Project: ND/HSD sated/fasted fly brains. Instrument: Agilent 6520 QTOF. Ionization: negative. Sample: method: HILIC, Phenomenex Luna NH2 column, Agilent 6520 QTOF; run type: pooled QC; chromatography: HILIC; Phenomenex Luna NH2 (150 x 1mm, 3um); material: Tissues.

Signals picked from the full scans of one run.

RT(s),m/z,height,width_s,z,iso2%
959,315.079,2.7e3,13,-,-
996,132.936,3.5e3,162,-,-
1001,210.917,2.9e3,109,-,-
1027,274.105,6.9e3,12,1,-
1027,210.919,2.7e3,22,-,-
1055,210.922,2.7e3,29,-,-
1066,258.039,3.5e3,11,-,-
1068,136.937,4.7e3,166,-,-
1076,239.017,3.4e3,14,-,-
1087,364.889,4.0e3,78,1,-
1090,234.923,3.3e3,101,-,-
1091,292.891,8.2e3,105,-,-
1092,352.858,2.6e3,84,-,-
1093,288.909,5.3e3,76,-,-
1094,370.869,3.5e3,66,-,-
1095,154.947,1.7e4,173,-,-
1095,310.902,5.6e3,86,-,-
1095,233.924,4.1e3,102,-,-
1097,172.958,2.6e4,175,-,-
1097,286.912,1.0e4,76,-,-
1097,560.139,5.5e3,12,1,11
1097,208.935,5.4e3,60,-,-
1098,232.924,2.4e4,104,-,-
1108,306.077,2.9e4,20,1,7
1109,174.956,3.0e3,172,-,-
1110,173.957,3.1e3,170,-,-
1122,258.921,4.4e3,92,-,-
1123,336.898,8.6e3,53,-,-
1123,396.865,7.8e3,32,1,22
1123,474.842,6.4e3,21,1,32
1123,534.809,3.0e3,22,-,-
1125,329.030,2.1e4,8,1,-
1125,291.082,1.6e4,7,1,-
1125,351.011,3.3e3,8,-,-
1126,248.971,6.2e3,7,-,-
1127,188.056,9.5e3,9,-,-
1127,344.005,5.4e3,8,1,-
1130,115.004,5.2e3,11,-,-
1131,174.041,2.7e5,10,1,1
1131,114.020,5.9e3,10,-,-
1132,130.051,4.3e4,10,1,-
1132,156.030,4.5e3,10,1,-
1132,371.071,3.7e3,7,1,-
1132,211.996,2.8e3,9,-,-
1133,196.022,6.0e3,9,1,-
1133,88.041,4.9e3,11,-,-
1139,115.010,6.4e3,12,-,-
1139,258.928,3.5e3,17,-,-
1140,119.035,7.3e3,15,-,-
1142,133.021,2.4e4,11,1,-
1142,236.996,6.7e3,11,-,-
1142,241.009,5.4e3,10,-,-
1143,318.984,3.2e3,12,-,-
1143,314.972,2.7e3,14,-,-
1146,265.050,5.2e4,9,-,-
1146,207.077,3.3e3,16,-,-
1148,230.016,1.2e4,5,-,-
1149,259.030,8.1e3,12,-,-
1149,343.027,6.3e3,8,-,-
1149,291.090,4.8e3,9,1,-
1149,264.047,2.6e3,9,-,-
1150,96.972,3.8e3,4,-,-
1151,165.026,8.1e3,15,-,-
1151,363.014,3.7e3,8,-,-
1153,606.076,9.4e3,11,1,7
1153,173.960,2.6e3,9,-,-
1155,254.915,3.2e3,9,-,-
1156,425.082,4.4e3,14,-,-
1157,174.943,8.0e3,8,-,-
1157,274.893,4.0e3,11,-,-
1157,334.863,3.8e3,7,-,-
1158,252.916,1.9e4,10,-,-
1158,292.893,8.0e3,16,-,-
1159,232.925,1.0e4,19,1,17
1159,330.893,4.1e3,11,1,21
1159,389.052,2.8e3,9,-,-
1160,348.905,4.4e3,13,-,-
1160,171.067,3.7e3,12,-,-
1160,310.902,3.6e3,22,1,36
1160,96.962,3.1e3,8,-,-
1160,352.861,2.5e3,31,-,-
1161,426.882,2.6e3,17,1,40
1162,291.085,3.6e3,4,-,-
1163,288.951,9.0e3,7,-,-
1163,366.927,5.9e3,7,1,-
1163,258.922,4.3e3,20,-,-
1164,444.907,2.9e3,8,-,-
1165,336.899,9.4e3,19,-,-
1165,565.048,6.8e3,9,1,8
1166,173.958,3.7e3,20,-,-
1167,396.867,6.4e3,27,-,-
1167,474.843,3.9e3,11,1,31
1167,194.939,2.6e3,11,-,-
1168,275.088,2.8e3,5,-,-
1169,502.010,1.2e4,5,1,-
1169,579.985,4.5e3,5,1,20
1169,439.052,3.2e3,5,-,-
1169,517.028,2.9e3,5,-,-
1170,361.075,2.7e4,8,-,-
1170,424.033,1.2e4,5,1,-
1170,368.038,4.9e3,7,-,-
1170,406.021,2.7e3,6,-,-
1171,346.056,1.1e5,7,1,2
1171,291.084,6.4e3,6,1,-
1171,312.892,3.6e3,8,-,-
1171,360.073,3.4e3,8,-,-
1171,693.119,3.2e3,6,-,-
1172,459.050,3.1e3,7,-,-
1173,444.031,1.1e4,7,1,-
1173,112.938,2.7e3,10,-,-
1173,466.014,2.7e3,8,-,-
1175,187.000,2.6e3,15,-,-
1177,77.041,1.4e4,16,1,-
1178,121.030,2.3e5,16,1,1
1178,165.020,2.1e5,17,1,1
1178,284.979,2.7e3,13,-,-
1189,216.928,7.0e3,28,-,-
1190,176.939,6.7e3,27,-,-
1190,194.946,6.7e3,25,-,-
1190,198.919,2.8e3,31,-,-
1191,334.878,3.2e3,32,-,-
1192,254.915,5.2e3,27,-,-
1197,174.947,3.6e4,36,-,-
1199,236.905,7.0e3,26,-,-
1199,296.872,4.6e3,16,-,-
1200,78.960,2.6e3,39,-,-
1201,372.857,5.2e3,10,1,-
1201,338.889,5.0e3,15,1,-
1201,156.939,2.8e3,19,-,-
1202,234.913,1.8e4,20,-,-
1202,374.848,5.4e3,16,-,-
1202,330.900,5.1e3,12,-,-
1202,434.817,4.5e3,15,-,-
1202,392.859,3.1e3,15,1,-
1202,432.824,2.5e3,16,-,-
1203,312.891,1.4e4,14,-,-
1203,252.924,1.0e4,18,-,-
1203,476.831,3.6e3,13,1,43
1203,398.853,3.2e3,16,-,-
1203,408.878,2.7e3,16,1,30
1204,390.867,6.9e3,14,1,-
1204,294.882,6.3e3,14,-,-
1204,232.921,5.1e3,17,-,-
1206,291.083,7.8e3,21,1,-
1211,165.019,1.3e5,25,-,-
1212,121.030,1.3e5,28,1,-
1212,77.041,8.6e3,21,-,-
1215,386.033,9.9e3,8,1,13
1221,633.125,2.7e3,9,1,21
1222,611.144,2.2e4,9,1,17
1222,272.882,7.6e3,12,-,-
1222,305.067,3.0e3,10,-,-
1224,194.910,6.9e3,8,-,-
1228,643.117,3.7e3,9,1,19
1237,362.051,1.7e4,10,1,3
1237,370.020,2.6e3,13,1,19
1238,306.076,2.5e3,30,-,-
1246,210.916,2.6e3,40,-,-
1264,347.040,2.6e4,10,1,-
1264,502.994,5.6e3,9,1,20
1264,425.017,3.6e3,9,1,-
1265,580.971,3.0e3,11,1,18
1275,286.912,3.5e3,57,-,-
1279,210.919,3.3e3,47,-,-
1280,208.935,3.2e3,39,-,-
1283,275.017,4.6e3,10,-,-
1286,132.936,2.5e3,200,-,-
1293,204.034,2.6e3,9,-,-
1298,205.036,2.8e3,17,-,-
1299,294.993,3.7e3,16,-,-
1300,378.991,3.1e4,15,1,10
1300,191.020,2.2e4,14,1,-
1301,377.994,8.2e3,15,-,-
1301,300.016,4.3e3,12,-,-
1301,417.097,2.8e3,14,1,-
1302,197.040,9.3e4,12,-,-
1302,116.026,1.4e4,12,-,-
1302,301.013,1.4e4,14,1,7
1302,372.970,8.0e3,17,-,-
1302,456.967,5.7e3,17,1,-
1302,196.037,2.5e3,14,-,-
1307,116.963,2.8e3,282,-,-
1321,270.881,2.5e3,67,-,-
1330,210.916,3.1e3,8,-,-
1331,323.933,6.9e3,11,-,-
1331,245.956,4.2e3,10,-,-
1331,401.909,3.3e3,12,1,18
1332,227.945,2.8e3,11,-,-
1333,167.978,5.7e3,11,-,-
1333,156.946,4.8e3,258,-,-
1363,441.041,1.1e4,12,-,-
1364,426.022,1.4e4,11,1,4
1392,338.987,3.2e3,12,-,-
1404,175.043,9.9e3,366,-,-
1406,805.986,3.1e4,8,1,4
1406,1040.040,1.4e4,4,1,5
1406,966.000,1.1e4,227,1,13
1406,999.921,9.3e3,23,1,106
1406,119.036,7.9e3,11,1,-
1406,982.997,6.3e3,10,1,-
